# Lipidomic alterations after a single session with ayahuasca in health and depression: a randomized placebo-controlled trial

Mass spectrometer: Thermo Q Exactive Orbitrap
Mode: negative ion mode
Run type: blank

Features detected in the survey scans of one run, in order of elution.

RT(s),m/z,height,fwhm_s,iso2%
480,227.1654,1.3e5,6,-
480,275.0263,1.3e5,36,-
480,141.0625,1.2e5,5,-
480,345.2284,9.9e4,7,-
480,452.0734,9.3e4,6,-
480,283.1552,9.1e4,11,-
481,271.2282,1.5e5,32,-
481,122.0329,1.1e5,7,-
481,789.6128,1.1e5,10,-
481,389.1817,1.1e5,5,-
482,387.2030,1.4e5,23,-
482,257.2396,1.2e5,15,-
482,289.1292,9.5e4,4,-
482,282.9710,9.5e4,6,-
482,297.2800,3.0e5,19,-
482,597.2181,2.5e5,57,-
482,465.2538,1.5e5,5,-
482,403.2702,9.7e4,7,-
482,229.1444,9.5e4,14,-
483,567.2245,3.3e5,38,-
483,301.1654,1.2e5,10,-
483,229.0449,1.2e5,7,-
483,224.9930,1.0e5,6,-
484,246.9943,1.2e5,23,-
485,217.0139,2.2e5,12,-
485,149.0094,9.5e4,9,-
485,112.9823,9.3e4,6,-
485,375.1662,8.9e4,33,-
485,126.9872,8.7e4,13,-
485,446.2605,8.7e4,5,-
485,113.0608,1.5e5,21,-
485,549.2591,1.3e5,23,-
485,172.9539,1.1e5,6,-
485,323.2201,9.5e4,4,-
485,215.1652,9.0e4,9,-
485,385.1876,8.2e4,7,-
485,337.2056,8.2e4,4,-
486,846.6168,2.7e5,10,-
486,141.0112,2.6e5,9,-
486,660.5533,1.8e5,25,-
486,415.2330,1.3e5,22,-
486,529.2685,1.1e5,4,-
487,216.9915,2.4e5,4,-
487,245.9969,1.5e5,18,-
487,285.0263,1.3e5,6,-
487,343.1759,1.3e5,7,-
487,224.0231,1.3e5,7,-
487,597.2558,1.3e5,23,-
487,599.2150,1.1e5,15,-
487,445.2670,2.6e5,6,-
487,453.3942,1.1e5,13,-
488,843.5931,3.7e5,41,-
488,173.1182,1.8e5,26,-
488,543.3208,1.5e5,15,-
488,188.0353,1.4e5,8,-
488,475.2538,1.4e5,19,-
488,276.9428,1.3e5,6,-
488,147.9630,1.1e5,7,-
488,604.2522,8.9e4,6,-
488,312.2985,8.9e4,10,-
489,118.9182,2.3e5,46,-
489,598.2193,1.6e5,20,-
489,681.5780,1.3e5,10,-
489,661.5495,1.3e5,15,-
489,259.1552,9.9e4,19,-
490,351.2206,2.1e5,35,-
490,217.1080,1.5e5,40,-
490,213.0154,1.5e5,20,-
490,375.8942,1.4e5,44,-
490,817.5791,1.4e5,23,-
490,371.1702,1.1e5,12,-
490,313.2384,1.1e5,6,-
490,377.0034,1.6e5,7,-
490,466.0430,1.3e5,14,-
490,229.1444,1.3e5,7,-
490,259.1189,1.2e5,7,-
490,155.1077,1.1e5,22,-
490,383.2809,1.1e5,6,-
490,157.0058,1.1e5,12,-
490,415.1979,1.1e5,6,-
490,452.0730,1.1e5,7,-
491,588.3069,1.8e5,21,-
491,509.3511,1.3e5,7,-
491,301.0775,1.2e5,14,-
491,275.0263,1.2e5,4,-
492,465.5669,2.2e5,7,-
492,270.2522,1.7e5,31,-
492,371.2079,1.3e5,6,-
492,789.6131,1.2e5,9,-
492,423.2597,1.1e5,20,-
493,521.2769,4.2e5,59,-
493,141.0225,3.2e5,27,-
493,816.5757,2.8e5,26,-
493,280.2362,1.5e5,19,-
493,200.9453,1.0e5,9,-
493,117.0723,9.8e4,25,-
493,465.2531,2.3e5,6,-
493,592.3212,1.5e5,7,-
494,411.3483,2.3e5,22,-
494,141.0124,1.9e5,9,-
494,300.0807,1.9e5,23,-
494,178.0954,1.4e5,9,-
494,224.9928,1.3e5,7,-
494,221.0669,1.2e5,6,-
495,100.9336,2.8e5,59,-
495,465.0319,2.6e5,5,-
495,466.3372,2.3e5,8,-
495,329.1606,1.7e5,29,-
495,157.0505,1.5e5,16,-
495,517.3018,1.5e5,20,-
495,287.0446,1.1e5,6,-
495,217.0882,1.1e5,21,-
495,465.0411,3.8e5,8,-
495,141.0112,3.4e5,9,-
495,253.2174,3.3e5,22,-
495,414.8868,2.4e5,19,-
495,216.0042,1.7e5,7,-
495,243.1601,1.6e5,4,-
495,168.0197,1.4e5,19,-
495,396.9837,1.3e5,5,-
495,397.3314,1.3e5,20,-
495,229.1079,1.0e5,6,-
496,503.2862,1.6e5,20,-
497,228.2049,2.8e5,32,-
497,216.9941,2.7e5,12,-
497,463.2930,2.6e5,6,-
497,375.2028,1.5e5,20,-
498,845.6113,4.6e5,37,-
498,242.2207,3.5e5,38,-
498,183.0331,2.3e5,6,-
498,271.1190,1.9e5,41,-
498,327.2540,1.6e5,21,-
498,387.2744,1.4e5,17,-
498,264.9461,1.3e5,13,-
498,127.0764,1.2e5,5,-
498,307.9932,9.0e4,9,-
498,309.2051,8.6e4,5,-
498,522.2388,2.9e5,29,-
498,408.2863,1.4e5,5,-
498,173.0454,1.3e5,15,-
499,465.4304,4.2e5,31,-
499,248.0800,1.8e5,38,-
499,330.8928,1.7e5,9,-
499,482.2979,1.4e5,6,-
500,548.2576,3.4e5,44,-
500,216.9915,2.9e5,3,-
500,118.9695,2.2e5,7,-
500,365.0319,1.7e5,4,-
500,789.6133,1.4e5,4,-
500,241.1808,1.3e5,4,-
500,173.1183,1.1e5,7,-
500,245.1028,9.2e4,7,-
501,840.5760,3.8e5,40,-
501,203.0290,2.2e5,11,-
501,137.0247,1.6e5,20,-
501,449.0990,1.5e5,18,-
501,341.1963,1.4e5,10,-
501,241.1446,1.4e5,9,-
501,413.2212,1.3e5,12,-
501,112.9823,1.3e5,4,-
501,183.0045,1.2e5,5,-
501,487.2095,2.6e5,29,-
501,331.1398,1.8e5,23,-
501,687.5419,1.8e5,14,-
501,471.2609,1.3e5,6,-
502,381.3377,3.3e5,41,-
502,300.0810,1.8e5,12,-
502,345.1555,1.8e5,22,-
502,302.9990,1.5e5,17,-
502,271.1917,1.4e5,6,-
502,345.1920,1.3e5,11,-
502,468.5525,1.3e5,10,-
502,371.2081,1.2e5,6,-
503,466.3373,3.3e5,8,-
503,407.2651,3.1e5,36,-
503,336.9099,1.8e5,31,-
503,675.5419,1.7e5,6,-
503,592.3212,1.7e5,5,-
503,125.0971,1.6e5,46,-
503,473.2823,1.4e5,17,-
503,257.1032,1.4e5,26,-
503,333.1553,1.3e5,10,-
503,145.0870,9.8e4,5,-
503,685.5999,1.8e5,7,-
503,287.9116,1.4e5,10,-
503,257.2396,1.3e5,17,-
503,149.0607,1.2e5,8,-
503,354.0142,1.1e5,5,-
503,327.1451,1.1e5,11,-
504,497.3156,4.1e5,23,-
504,846.6191,2.4e5,21,-
504,280.2361,2.3e5,11,-
504,126.9050,2.1e5,7,-
504,551.3430,1.9e5,27,-
504,453.3944,1.8e5,7,-
504,440.2503,1.6e5,7,-
504,224.0232,1.4e5,8,-
504,499.2704,1.1e5,4,-
505,202.0296,3.3e5,8,-
505,267.2330,2.7e5,18,-
